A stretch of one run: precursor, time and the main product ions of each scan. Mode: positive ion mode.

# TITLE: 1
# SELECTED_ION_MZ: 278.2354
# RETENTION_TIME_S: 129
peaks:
[102.094,6%],
[111.116,8%],
[119.087,6%],
[149.091,6%],
[162.007,8%],
[175.059,6%],
[195.920,6%],
[203.947,6%],
[213.924,4%],
[234.877,6%],
[236.002,9%],
[249.950,9%],
[257.053,6%],
[260.218,10%],
[261.230,5%],
[278.235,100%]

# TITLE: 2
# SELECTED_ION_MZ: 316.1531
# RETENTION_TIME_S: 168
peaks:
[109.061,6%],
[149.060,9%],
[149.113,7%],
[154.072,7%],
[173.083,6%],
[179.983,6%],
[188.101,6%],
[195.919,6%],
[240.107,6%],
[245.235,7%],
[254.956,6%],
[255.233,6%],
[261.133,6%],
[267.985,6%],
[272.919,8%],
[274.140,6%],
[283.144,14%],
[300.912,6%],
[305.153,14%],
[306.950,7%],
[314.143,6%],
[316.150,100%]

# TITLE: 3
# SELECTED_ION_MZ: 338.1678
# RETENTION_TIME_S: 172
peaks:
[99.043,13%],
[137.058,16%],
[186.088,15%],
[195.941,13%],
[208.104,15%],
[221.135,13%],
[232.133,14%],
[252.131,13%],
[263.150,15%],
[274.138,19%],
[284.160,13%],
[286.178,13%],
[296.011,13%],
[306.160,16%],
[327.169,100%],
[327.204,28%],
[327.673,45%],
[328.165,13%],
[329.167,17%],
[335.153,16%],
[335.654,39%],
[336.662,16%]

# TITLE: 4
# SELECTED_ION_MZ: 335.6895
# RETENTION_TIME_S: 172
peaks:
[111.047,9%],
[121.028,7%],
[133.090,13%],
[144.077,8%],
[173.078,7%],
[205.096,9%],
[208.097,7%],
[230.118,13%],
[241.135,14%],
[274.144,15%],
[277.098,13%],
[283.149,11%],
[288.159,8%],
[291.123,8%],
[300.244,8%],
[303.141,9%],
[316.178,31%],
[316.681,12%],
[317.181,17%],
[327.174,100%],
[327.674,41%],
[328.184,12%]

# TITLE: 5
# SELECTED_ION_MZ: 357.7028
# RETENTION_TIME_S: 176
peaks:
[99.047,8%],
[133.085,16%],
[197.113,7%],
[208.101,7%],
[217.102,7%],
[230.110,9%],
[240.137,7%],
[252.127,10%],
[263.146,8%],
[274.143,8%],
[296.154,9%],
[327.171,7%],
[331.175,8%],
[338.193,37%],
[338.695,15%],
[339.197,9%],
[346.706,22%],
[347.207,11%],
[349.184,100%],
[349.687,42%],
[350.190,12%],
[350.695,8%]

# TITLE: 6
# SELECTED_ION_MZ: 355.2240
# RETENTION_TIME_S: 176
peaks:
[99.045,9%],
[125.062,6%],
[133.087,7%],
[177.114,7%],
[203.077,4%],
[208.100,12%],
[230.113,15%],
[252.133,11%],
[261.134,5%],
[274.138,6%],
[294.688,5%],
[296.163,5%],
[303.135,5%],
[338.194,66%],
[338.695,22%],
[339.195,10%],
[346.708,18%],
[347.167,5%],
[347.207,11%],
[347.709,6%],
[349.185,100%],
[349.686,34%]

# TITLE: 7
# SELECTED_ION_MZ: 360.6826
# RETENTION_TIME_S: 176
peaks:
[105.040,17%],
[133.083,13%],
[134.093,16%],
[173.076,15%],
[183.076,13%],
[190.045,15%],
[191.035,18%],
[219.130,22%],
[230.114,25%],
[237.072,15%],
[241.132,21%],
[274.140,34%],
[305.110,14%],
[305.158,21%],
[348.164,14%],
[348.907,15%],
[349.186,36%],
[349.685,100%],
[349.725,15%],
[350.188,50%],
[350.691,15%],
[358.184,33%]

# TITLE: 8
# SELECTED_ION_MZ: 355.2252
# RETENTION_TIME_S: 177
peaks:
[133.086,18%],
[142.065,5%],
[208.101,8%],
[209.105,5%],
[219.125,5%],
[230.113,18%],
[252.127,14%],
[263.154,9%],
[274.138,10%],
[282.119,5%],
[285.158,8%],
[316.177,7%],
[335.150,5%],
[338.194,68%],
[338.697,24%],
[339.198,8%],
[346.708,40%],
[347.211,13%],
[347.709,8%],
[349.186,100%],
[349.686,26%],
[350.190,10%]

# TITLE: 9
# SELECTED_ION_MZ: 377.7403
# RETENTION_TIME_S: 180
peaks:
[133.086,12%],
[177.109,9%],
[217.110,6%],
[241.134,9%],
[263.147,7%],
[274.144,11%],
[287.149,8%],
[296.155,10%],
[307.172,6%],
[318.161,10%],
[331.171,9%],
[338.692,6%],
[349.185,6%],
[360.206,84%],
[360.710,26%],
[361.216,8%],
[368.719,55%],
[369.218,25%],
[369.717,8%],
[371.199,100%],
[371.701,49%],
[372.201,10%]

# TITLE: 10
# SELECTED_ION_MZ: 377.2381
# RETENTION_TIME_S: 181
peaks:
[111.050,5%],
[133.087,21%],
[177.115,8%],
[210.135,4%],
[230.115,14%],
[252.133,6%],
[285.157,7%],
[296.150,9%],
[305.156,5%],
[316.183,8%],
[327.671,5%],
[347.175,5%],
[349.188,13%],
[360.207,55%],
[360.706,20%],
[361.207,7%],
[368.720,29%],
[369.223,12%],
[369.717,9%],
[371.198,100%],
[371.698,26%],
[372.202,12%]

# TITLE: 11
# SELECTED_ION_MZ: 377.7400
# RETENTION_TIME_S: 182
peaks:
[133.087,8%],
[149.081,5%],
[208.101,5%],
[230.111,5%],
[250.084,6%],
[252.130,6%],
[261.128,5%],
[263.144,5%],
[285.159,5%],
[296.153,7%],
[313.146,5%],
[340.180,5%],
[349.184,5%],
[360.204,27%],
[360.710,6%],
[361.212,7%],
[368.722,19%],
[369.221,17%],
[369.716,7%],
[371.197,100%],
[371.697,29%],
[372.203,6%]

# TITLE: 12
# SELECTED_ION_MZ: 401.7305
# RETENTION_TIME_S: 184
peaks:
[133.087,6%],
[177.111,7%],
[230.112,9%],
[241.141,7%],
[261.135,7%],
[274.140,7%],
[296.156,7%],
[347.172,8%],
[348.176,6%],
[349.179,14%],
[379.180,6%],
[382.220,37%],
[382.723,14%],
[383.225,8%],
[390.735,29%],
[391.193,6%],
[391.228,8%],
[391.741,9%],
[393.211,100%],
[393.713,35%],
[394.213,15%],
[401.727,22%]

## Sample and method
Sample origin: Homo sapiens
Mass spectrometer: maXis
Material: skin swab
Title: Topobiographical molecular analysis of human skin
